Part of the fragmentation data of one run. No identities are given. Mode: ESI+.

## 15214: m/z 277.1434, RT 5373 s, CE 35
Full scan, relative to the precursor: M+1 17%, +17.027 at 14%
mass = 79.0142,82.9294,83.9161,107.0771,108.9836,109.9871,124.0518,146.9688,165.0627,195.2165,196.1547,201.0718,218.1120,219.1585,220.1698,222.1861,223.1779,230.2143,232.0164,236.2351,242.9200,246.0483,248.0287,249.2975,259.2273,260.3243,261.1620,263.2578
I = 38,999,634,58,65,59,103,52,75,98,62,62,85,58,62,64,47,111,507,474,209,108,82,65,92,834,137,87

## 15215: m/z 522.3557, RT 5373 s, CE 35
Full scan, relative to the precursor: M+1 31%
mass = 183.9925,185.0344,349.3151,419.2460,504.8516,505.4606
I = 340,38,10,22,306,999

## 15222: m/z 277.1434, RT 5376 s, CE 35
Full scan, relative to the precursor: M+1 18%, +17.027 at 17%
mass = 82.9361,108.8577,122.0111,123.0782,124.8671,133.0964,137.0867,148.9245,150.1047,164.1495,169.0124,172.1680,184.8568,189.1287,195.1727,203.2014,204.2324,205.0221,219.2362,222.8362,231.2242,233.0092,235.1848,241.1650,248.2286,248.9207,259.2647,260.1945
I = 999,24,19,30,15,26,17,45,26,25,27,37,15,19,216,35,38,27,69,16,26,55,748,21,70,14,348,34

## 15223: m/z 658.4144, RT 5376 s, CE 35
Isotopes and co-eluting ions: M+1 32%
mass = 227.1384,229.2357,305.3335,307.3227,351.0999,363.2158,370.7809,373.2078,421.3262,443.4227,461.3110,463.3211,478.8868,479.5364,509.0527,517.5389,587.2669,605.2917,622.4672,623.3891,639.9663,640.7137
I = 27,61,12,85,24,11,12,12,27,144,999,14,37,84,14,24,26,461,23,56,46,50

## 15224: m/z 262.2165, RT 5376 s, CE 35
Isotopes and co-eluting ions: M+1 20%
mass = 104.9346,121.9422,123.1034
I = 499,999,12

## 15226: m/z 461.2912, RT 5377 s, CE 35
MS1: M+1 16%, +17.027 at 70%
mass = 147.1290,161.0251,165.2033,171.0485,192.8938,207.0020,211.2507,227.1570,261.3103,263.2034,271.2622,279.2498,297.1431,313.3263,329.2895,345.3477,349.3926,351.2949,363.3920,369.3030,387.4021,405.3376,415.2858,417.7345,425.1953,425.9568,443.4153,451.8150
I = 104,68,45,87,149,56,76,89,79,53,42,406,351,57,55,65,45,208,47,417,181,51,85,45,65,51,999,80

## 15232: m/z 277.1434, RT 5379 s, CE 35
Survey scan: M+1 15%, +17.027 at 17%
mass = 82.9428,95.1152,118.9214,122.9831,136.9243,148.9988,150.0089,151.0500,167.2117,177.1049,181.1469,192.9936,195.1635,197.0871,203.1974,215.2485,219.0956,221.0946,231.1552,234.1587,235.1785,235.8431,241.2588,247.2560,248.1159,258.1425,259.2080,267.7799
I = 906,69,28,24,40,161,43,24,24,46,59,42,143,21,67,24,47,64,106,62,999,30,39,23,29,57,243,24

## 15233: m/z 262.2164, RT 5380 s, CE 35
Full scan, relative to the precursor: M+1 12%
mass = 104.9393,121.9328,122.9567
I = 524,999,15

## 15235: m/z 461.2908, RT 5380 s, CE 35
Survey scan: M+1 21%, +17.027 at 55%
mass = 161.0198,189.2131,193.0541,206.9578,211.1748,225.0370,255.1428,259.2335,263.1783,267.2450,271.2906,279.2495,291.2975,297.0836,329.0552,345.2825,351.3138,363.4141,369.3899,383.1695,387.4742,397.6925,403.3462,416.9561,419.6883,425.2379,443.2740,452.0635
I = 65,72,96,100,71,46,56,65,41,39,146,330,78,311,52,59,300,45,302,40,125,58,76,51,48,81,999,40

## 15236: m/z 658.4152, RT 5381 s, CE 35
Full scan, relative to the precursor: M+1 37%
mass = 184.1599,233.1822,307.2743,327.3130,333.1964,357.3638,369.1901,373.3932,421.2991,443.3569,448.4819,461.4557,479.3434,497.1230,517.9134,538.9496,554.3721,560.5546,566.9835,587.7408,597.5583,598.5389,604.8614,605.4678,607.3820,623.3642,639.0583,640.3287
I = 13,13,133,17,18,15,52,13,26,64,13,999,59,22,41,18,14,23,14,32,25,16,28,321,14,91,19,103

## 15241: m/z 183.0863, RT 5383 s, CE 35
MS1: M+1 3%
mass = 68.8940,86.9841,99.0141,111.0011,123.0484,128.9985,147.0418,164.9541
I = 41,11,30,30,13,120,585,999

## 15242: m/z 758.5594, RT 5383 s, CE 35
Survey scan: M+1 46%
mass = 297.3343,307.3472,387.4719,389.3221,403.3788,443.3582,461.3769,465.3966,466.2975,478.7158,479.4127,496.3003,501.4315,511.4839,525.5284,529.4178,533.4233,534.4429,539.7707,543.3629,547.2787,573.4866,595.4719,596.6209,604.9686,623.3166,722.2271,740.9561
I = 33,57,43,42,37,130,999,174,84,43,75,68,60,148,55,256,112,145,34,53,179,46,51,137,117,42,47,48

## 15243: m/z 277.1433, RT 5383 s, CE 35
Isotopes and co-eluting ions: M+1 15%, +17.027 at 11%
mass = 82.9745,93.8852,95.1218,108.0426,127.0931,135.9201,147.0851,149.0117,150.1073,150.9323,155.0413,175.0664,176.9691,182.1130,188.9310,191.1151,203.1922,206.2287,209.0611,217.1927,219.1463,231.9394,235.1764,245.1292,248.2840,249.2389,259.0793,260.1776
I = 604,62,36,45,33,26,57,47,37,139,42,34,100,30,61,26,65,38,39,81,218,47,999,46,85,74,354,79

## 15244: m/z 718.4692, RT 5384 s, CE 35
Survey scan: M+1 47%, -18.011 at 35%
mass = 232.1910,259.2730,265.2782,336.1172,362.4075,395.2156,433.1735,506.4227,510.3300,521.4927,528.5381,530.2403,545.5446,565.5238,577.5352,582.6818,583.6818,584.4928,620.9203,624.4840,625.6614,636.6456,650.5477,658.6041,663.7620,678.2476,699.7344,700.6867
I = 70,63,104,58,129,197,95,86,177,56,65,154,65,90,999,108,140,250,88,59,97,67,96,66,159,78,127,420

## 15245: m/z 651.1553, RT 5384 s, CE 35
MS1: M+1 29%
mass = 184.1823,271.0724,403.1691,433.0560,475.1620,501.1513,519.1912,565.0920,591.1041,632.5200,633.3802
I = 13,999,20,56,10,13,613,30,13,13,17

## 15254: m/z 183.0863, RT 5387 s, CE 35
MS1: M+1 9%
mass = 68.9196,99.0242,110.9979,123.0625,129.0083,146.9841,164.9604
I = 32,20,31,18,90,573,999

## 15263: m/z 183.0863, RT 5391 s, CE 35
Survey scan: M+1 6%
mass = 68.9203,99.0449,110.9735,122.9877,128.9256,142.0331,147.0618,164.9555
I = 37,28,34,15,111,13,615,999

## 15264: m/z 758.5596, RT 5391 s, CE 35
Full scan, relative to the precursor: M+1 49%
mass = 223.0158,229.2185,297.2123,307.2534,351.3433,443.3753,461.3935,465.2083,466.4407,479.2545,496.5728,502.4681,511.5578,519.2804,520.2505,529.4335,533.3328,534.4474,545.5036,547.3463,561.8526,573.2972,577.2418,596.5410,605.4013,655.8796,694.3086,699.4661
I = 31,70,35,94,38,101,999,67,81,79,55,65,117,31,34,336,42,61,32,217,31,53,45,49,139,40,48,45

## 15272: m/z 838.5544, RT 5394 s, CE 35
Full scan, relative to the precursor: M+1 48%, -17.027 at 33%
mass = 263.2563,313.2901,314.3334,330.9155,355.1239,437.2783,467.1200,473.0830,491.2979,505.5523,508.6033,529.2481,539.5107,540.7920,541.4238,563.4651,564.8177,565.4317,575.4864,577.4637,582.5739,593.2845,601.2473,785.3477,803.2308,803.8355,820.4141,821.3981
I = 42,928,26,52,42,18,68,39,35,19,17,25,29,210,446,16,56,338,999,61,16,45,25,18,232,73,18,70

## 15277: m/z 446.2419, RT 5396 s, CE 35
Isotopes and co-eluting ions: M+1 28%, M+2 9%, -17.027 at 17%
mass = 162.8987,165.0879,178.0711,194.1237,203.2522,208.9651,211.1177,212.1705,237.2383,240.8938,246.0588,257.2365,282.8721,296.3340,298.0197,321.3884,322.9529,339.1943,366.9319,383.2475,389.2155,397.1753,402.2237,410.4140,417.8810,428.0972,428.9048,429.8067
I = 77,175,67,269,231,61,88,72,112,149,84,162,66,154,72,94,77,439,94,67,66,67,115,160,98,519,237,999

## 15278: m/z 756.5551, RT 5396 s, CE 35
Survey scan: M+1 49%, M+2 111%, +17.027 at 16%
mass = 222.9128,252.9240,261.3087,294.1855,351.2365,389.0980,438.4000,478.4132,479.3146,498.3906,500.5223,502.5521,533.5577,541.4319,556.4041,559.2681,571.4663,610.3170,628.5294,642.5499,652.6613,682.5518,695.7134,697.3104,706.0462,710.1728,712.4432,738.3488
I = 263,164,197,151,124,144,131,173,166,124,307,240,154,507,226,728,306,264,136,185,137,169,216,999,162,219,137,750

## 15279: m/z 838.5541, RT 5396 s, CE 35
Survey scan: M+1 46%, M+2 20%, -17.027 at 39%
mass = 263.3002,331.0292,337.3225,339.3737,353.0844,393.1647,413.2100,435.4911,464.8095,467.3888,491.0604,499.4434,511.5333,539.3464,541.2701,565.3028,575.4258,576.2360,577.5864,588.7233,593.0488,609.6097,666.6418,741.1042,785.4208,803.3959,820.1956,821.2980
I = 42,52,563,73,25,32,24,20,15,73,40,26,15,36,999,383,687,29,58,31,52,21,21,21,16,225,28,79

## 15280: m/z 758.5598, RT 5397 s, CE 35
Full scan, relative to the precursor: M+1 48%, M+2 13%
mass = 307.2614,324.3318,357.3989,444.4239,459.3875,462.4058,478.4974,480.4642,484.0015,502.3141,512.4822,517.4492,530.4360,548.3437,559.5671,581.3465,585.3958,596.4132,597.8118,606.4424,607.2689,615.3788,659.4568,661.6996,671.7044,699.4692,713.5557,741.4753
I = 93,66,71,269,68,999,89,173,66,115,105,64,170,71,59,55,60,78,59,246,64,86,65,55,112,126,133,331

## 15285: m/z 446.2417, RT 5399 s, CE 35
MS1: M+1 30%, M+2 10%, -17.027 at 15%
mass = 140.8977,163.0921,178.9008,220.1165,221.0504,235.2883,237.1680,239.1350,240.0988,248.0774,265.8547,298.3036,305.3509,328.3624,339.0449,341.8561,347.7809,371.9502,376.1268,400.4185,401.0428,401.7479,402.4114,405.4756,409.3798,427.9326,428.8596,430.1771
I = 78,140,53,94,143,99,84,58,58,48,94,83,58,124,290,53,78,77,83,342,80,104,58,68,226,572,999,385

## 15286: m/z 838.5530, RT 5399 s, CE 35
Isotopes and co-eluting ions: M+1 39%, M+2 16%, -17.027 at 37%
mass = 313.2909,314.3810,315.2371,330.9947,337.2749,347.4115,437.2087,467.1334,490.9800,539.2709,541.3671,564.0936,565.2444,575.5364,576.4981,577.8392,593.5571,595.4930,600.0403,678.7949,692.4927,703.9099,749.6242,758.8427,767.3391,785.6782,803.4937,821.0377
I = 999,55,38,18,519,15,23,72,16,56,678,27,353,746,21,16,100,16,26,16,19,19,37,35,52,28,221,142

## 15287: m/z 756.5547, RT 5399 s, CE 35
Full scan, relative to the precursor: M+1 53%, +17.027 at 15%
mass = 215.2048,239.0933,288.8820,346.2155,409.1481,425.3184,438.3979,478.4930,484.3982,496.4393,500.2912,502.4078,513.3401,523.3061,559.3886,560.7640,573.3017,597.2914,618.9216,643.3550,650.9817,658.5562,696.4886,697.3557,698.0688,707.3873,721.3443,738.3856
I = 145,154,173,138,237,369,276,435,140,401,897,160,358,183,616,235,242,140,174,166,214,207,141,999,526,157,379,502

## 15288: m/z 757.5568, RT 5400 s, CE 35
mass = 243.0388,287.1271,331.3170,352.9996,399.3359,445.4321,465.3584,491.3662,500.4631,501.4263,502.4318,519.6600,523.5566,533.5622,541.4487,542.8828,559.6689,567.5247,574.0541,589.2370,595.1955,627.5302,633.8111,698.5563,712.2296,725.3079,739.0206,739.6262
I = 196,485,195,273,261,197,397,558,470,308,261,225,241,651,213,206,255,296,401,206,417,289,215,243,235,311,398,999

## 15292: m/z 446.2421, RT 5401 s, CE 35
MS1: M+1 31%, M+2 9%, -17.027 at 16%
mass = 136.0051,153.9507,183.1662,192.2354,246.0944,249.3051,255.0579,267.1211,282.7126,283.9141,296.2849,298.0525,322.2909,338.7184,358.4016,362.3851,363.3907,365.1118,379.3367,383.0575,397.0633,400.2664,402.4094,410.3515,418.3482,427.3320,428.4826,430.2186
I = 185,110,213,158,184,139,229,201,121,185,121,192,112,139,185,155,137,507,176,628,186,231,167,146,119,294,999,353

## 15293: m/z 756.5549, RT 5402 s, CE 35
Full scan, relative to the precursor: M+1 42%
mass = 283.2679,307.0755,309.1412,323.3218,403.3593,405.2309,439.1768,452.7785,496.1154,500.3351,521.3644,529.5425,533.4200,536.2482,545.1958,551.9182,559.5206,587.7269,611.4578,660.6022,671.1864,672.6049,674.7448,697.4730,700.2365,707.1749,738.4396,739.4672
I = 338,452,269,252,312,266,237,215,196,643,458,303,196,229,303,209,695,500,225,208,426,412,460,317,326,327,999,392

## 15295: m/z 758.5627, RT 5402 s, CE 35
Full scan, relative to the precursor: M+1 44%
mass = 308.2808,395.3096,432.4221,461.3994,462.4822,479.3055,483.2200,492.2181,494.4244,496.4006,497.4459,502.4543,503.4435,512.2889,519.3652,529.6628,530.5726,544.4068,548.4195,571.3006,575.4205,587.5510,597.1700,606.2513,618.3266,638.3062,668.6379,741.3254
I = 100,172,79,174,999,151,118,154,109,130,130,247,99,167,399,79,320,115,97,180,148,73,90,163,80,89,147,154

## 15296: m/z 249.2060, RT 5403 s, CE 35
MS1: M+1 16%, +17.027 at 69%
mass = 100.8748,104.9316,114.8748,116.8881,122.0263,123.1361,132.9401,151.0851,172.9884,174.9994,189.1050,191.1363,193.1384,203.2061,207.2409,213.0377,230.9867
I = 37,13,278,96,30,22,14,18,999,55,22,17,15,11,11,11,136

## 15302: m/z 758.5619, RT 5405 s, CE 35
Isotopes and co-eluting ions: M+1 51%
mass = 308.2123,369.0446,379.3052,381.0907,405.3898,443.4925,444.3007,461.3066,462.4492,497.4936,512.5768,513.6193,519.3082,530.4073,534.3123,543.3543,548.4570,549.2244,574.4391,606.4518,619.3632,655.7389,688.2658,699.9181,713.2224,715.3785,723.4504,724.4485
I = 74,97,130,90,69,157,147,549,999,187,81,103,94,358,79,87,100,119,138,141,85,85,70,140,217,151,215,82

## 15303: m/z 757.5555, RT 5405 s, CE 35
mass = 217.2162,239.1183,267.0079,296.3256,298.0349,363.4433,417.4328,437.1537,449.6509,465.1332,477.1702,487.5583,501.5881,507.5314,513.3090,529.7036,543.7327,550.8240,578.1644,585.2411,595.4129,645.7027,646.3369,695.3387,697.3163,698.2104,721.4191,739.2344
I = 310,388,471,376,310,622,547,314,558,298,283,480,452,422,898,558,283,286,379,545,968,388,376,283,472,826,669,999

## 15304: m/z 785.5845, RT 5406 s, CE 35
mass = 311.3548,319.2711,320.2301,359.3176,388.4219,413.3107,415.0127,437.2621,504.2693,525.5312,528.4221,553.2207,576.3589,590.3408,595.4467,607.3770,618.9896,629.3350,644.4655,653.5931,655.3408,687.6686,732.2180,739.2173,741.3074,742.4263,767.6204,775.6126
I = 13,32,28,14,161,11,12,18,22,10,32,12,19,39,21,12,11,12,999,15,13,22,14,12,11,25,65,13

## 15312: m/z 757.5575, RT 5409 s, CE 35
mass = 313.3102,378.1813,381.3039,399.9653,407.1521,426.9008,461.2316,477.1205,496.3602,497.3724,500.1573,505.1163,518.2498,533.4965,542.4962,545.2072,560.3226,589.5605,609.2750,635.4767,639.1663,659.5826,683.4348,698.7639,714.3886,723.5931,738.6312,739.5122
I = 220,250,519,279,250,200,326,275,409,325,548,319,282,349,668,340,999,330,194,166,448,730,293,458,242,185,335,893

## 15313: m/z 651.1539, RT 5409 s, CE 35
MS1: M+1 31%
mass = 271.0100,313.3198,403.2365,433.1793,475.2338,501.3046,519.1129,564.9472,632.3495,633.3505
I = 999,11,27,56,56,13,702,46,12,28

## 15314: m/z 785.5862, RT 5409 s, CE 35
mass = 319.2601,332.3565,370.2244,387.6628,505.2859,511.5971,529.1575,565.7664,569.5322,576.2610,577.4878,590.3458,597.0683,619.3555,643.6450,644.5468,657.8997,687.8766,742.2780,744.1602,767.0159,767.6710
I = 34,15,16,162,16,13,22,13,11,12,16,13,11,21,105,999,12,60,45,22,11,35

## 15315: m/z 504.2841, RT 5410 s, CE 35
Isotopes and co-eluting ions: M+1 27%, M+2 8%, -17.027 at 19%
mass = 160.0584,194.8175,215.0691,250.9585,254.2870,266.9379,282.3413,285.2261,321.6917,336.1889,340.3746,349.3903,371.4023,372.4540,388.4738,394.3365,397.2001,415.3684,423.1620,444.2730,445.3598,459.1845,462.3112,468.7885,472.0906,485.3080,486.5301,487.5329
I = 67,50,50,83,117,53,59,59,50,53,63,75,43,60,57,79,125,50,76,89,360,43,70,145,165,188,999,78

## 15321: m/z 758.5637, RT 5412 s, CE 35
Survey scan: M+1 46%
mass = 281.1671,307.2278,389.3846,391.6703,401.1564,407.1388,437.3751,461.4883,479.3456,481.2414,496.1138,502.3850,511.4075,519.3823,525.6173,529.5329,543.4664,547.3974,561.4908,573.4599,605.3323,646.6442,676.9377,712.9725,723.1491,726.2129,739.8506,740.6934
I = 50,135,38,39,58,81,37,999,141,39,42,124,191,71,54,184,39,153,217,79,79,49,40,41,80,50,44,69

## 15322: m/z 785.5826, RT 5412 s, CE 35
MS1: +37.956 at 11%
mass = 221.0376,318.9973,319.7849,332.0928,369.3888,387.4266,388.4209,423.4872,437.3608,451.2433,515.5612,520.4461,527.3267,541.3378,547.6602,589.0530,600.9259,623.4951,643.9523,644.5602,655.6275,687.5787,711.0919,739.1096,742.1562,749.7237,758.1462,767.4946
I = 12,20,27,20,12,22,111,22,25,18,12,19,19,21,16,19,19,15,358,999,27,51,13,28,43,12,15,42

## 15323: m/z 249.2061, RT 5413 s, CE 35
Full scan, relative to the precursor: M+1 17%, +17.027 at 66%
mass = 100.8601,104.9500,106.9047,114.9315,116.9319,118.9149,122.1290,123.0980,132.9554,150.9654,159.0386,172.8948,174.9888,189.0425,191.0474,205.0383,207.0910,219.2719,221.1999,231.0536
I = 40,15,14,334,158,10,37,19,12,25,15,999,82,13,29,32,26,26,21,121

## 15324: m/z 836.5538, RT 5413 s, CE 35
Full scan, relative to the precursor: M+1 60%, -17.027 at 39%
mass = 279.3420,319.3879,331.1469,337.2506,355.3571,356.6828,368.2793,371.3292,422.4835,435.1908,453.3228,465.1155,496.1398,539.2823,563.3502,575.5621,579.1827,593.5577,605.2580,608.0852,620.7809,705.5740,759.4575,768.6605,778.0267,783.6583,801.4008,818.9102
I = 28,40,86,679,117,34,29,143,34,89,55,106,75,999,176,902,32,34,36,72,29,35,29,37,80,36,316,86

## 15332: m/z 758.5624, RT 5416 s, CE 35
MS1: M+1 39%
mass = 281.1418,305.9669,307.1991,351.2852,373.1373,443.3179,461.3837,478.5739,479.4852,481.3815,482.5435,502.4047,511.3224,525.4385,529.4879,543.5187,547.2991,559.1614,561.3653,573.5494,585.4412,603.6993,605.4177,625.3281,670.7928,723.1690,739.7633,740.9368
I = 51,52,76,65,65,134,999,70,122,70,54,148,79,55,274,122,153,54,151,154,70,65,325,65,73,174,61,164

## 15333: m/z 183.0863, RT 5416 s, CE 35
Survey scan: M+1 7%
mass = 68.9651,86.9568,110.9292,123.0693,128.9193,141.8376,146.9762,155.0812,164.9175
I = 49,12,35,16,111,20,627,11,999

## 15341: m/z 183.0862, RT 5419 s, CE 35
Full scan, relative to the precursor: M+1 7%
mass = 68.9917,99.0014,111.0122,123.0320,128.9596,141.9950,146.9661,164.9779
I = 41,24,33,15,110,15,589,999

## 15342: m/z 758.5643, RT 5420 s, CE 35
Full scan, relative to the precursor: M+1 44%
mass = 227.0998,275.2901,287.1159,307.3493,419.3243,425.1191,443.2748,461.4101,479.5413,496.5322,501.4476,511.4114,520.2185,529.4333,543.3695,547.3929,561.5397,580.4360,596.6443,599.7226,605.3848,613.3041,616.6976,623.2339,659.8537,705.9931,722.1402,740.6137
I = 48,60,55,58,64,115,88,999,115,158,95,142,93,453,63,135,143,53,58,55,193,75,50,59,50,61,84,120

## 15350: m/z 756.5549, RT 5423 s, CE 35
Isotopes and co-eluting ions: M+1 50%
mass = 274.3040,341.1705,375.4212,394.4189,406.4142,440.3301,441.3639,496.4214,500.3630,501.8126,518.2067,541.5676,559.3922,564.0709,576.6019,592.8855,594.3776,599.7892,632.5600,657.7213,678.5840,682.4899,706.9561,710.2135,713.3715,718.3422,737.3696,738.3401
I = 215,219,148,179,165,162,338,999,617,220,208,188,971,299,211,154,109,123,140,262,118,198,110,372,185,131,187,618

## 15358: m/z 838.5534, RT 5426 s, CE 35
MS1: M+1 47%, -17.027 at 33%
mass = 263.2227,313.3335,331.2015,337.2949,339.1529,355.2042,370.9882,391.4453,437.2574,465.3740,467.3636,491.1811,539.2426,541.3725,565.1914,575.5593,577.6025,579.5991,593.3685,610.1334,703.2208,767.3387,785.0453,785.6464,792.1254,803.4543,819.9729,821.3243
I = 71,999,78,460,46,23,24,23,24,40,61,48,86,799,519,788,134,33,48,77,41,51,61,42,34,99,42,92

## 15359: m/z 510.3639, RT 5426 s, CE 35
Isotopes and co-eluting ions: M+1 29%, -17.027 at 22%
mass = 174.8737,184.2117,188.2362,224.9632,271.0407,277.3137,285.1210,296.7103,321.1384,335.4023,337.2944,346.3529,350.9839,359.2763,374.8843,393.3975,397.2570,420.3433,422.2847,426.3126,450.4949,464.0676,473.1424,479.4597,487.2985,492.0847,492.7720,502.6014
I = 115,141,157,108,116,219,278,102,102,118,297,280,110,110,301,102,134,999,173,95,188,110,118,141,245,110,512,405

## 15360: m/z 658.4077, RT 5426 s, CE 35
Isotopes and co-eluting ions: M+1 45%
mass = 360.2001,461.4667,517.3687,518.2062,560.4020,615.3739,640.3886
I = 15,10,999,13,41,13,760

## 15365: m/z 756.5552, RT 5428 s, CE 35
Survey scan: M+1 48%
mass = 262.1873,327.9368,335.3422,404.2256,410.3881,454.3619,470.5267,478.2809,494.5715,496.4645,500.5068,501.8445,555.2274,559.5566,573.5804,577.2531,594.5840,599.3340,601.8004,614.7707,615.5899,638.1298,675.1773,697.4369,703.3005,720.9698,738.0269,738.8610
I = 182,332,291,278,184,185,202,438,385,644,350,234,287,999,289,279,371,176,273,202,183,260,314,392,463,256,647,297

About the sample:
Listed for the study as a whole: Petroselinum crispum, blank sample
Instrument: LTQ-FT (Thermo Fisher Scientific)
Sample: treatment: greenhouse grown, 34S labeled; tissue: shoot; organism: Petroselinum crispum; cultivar: Paramount
Title: LC-MS analysis of parsley
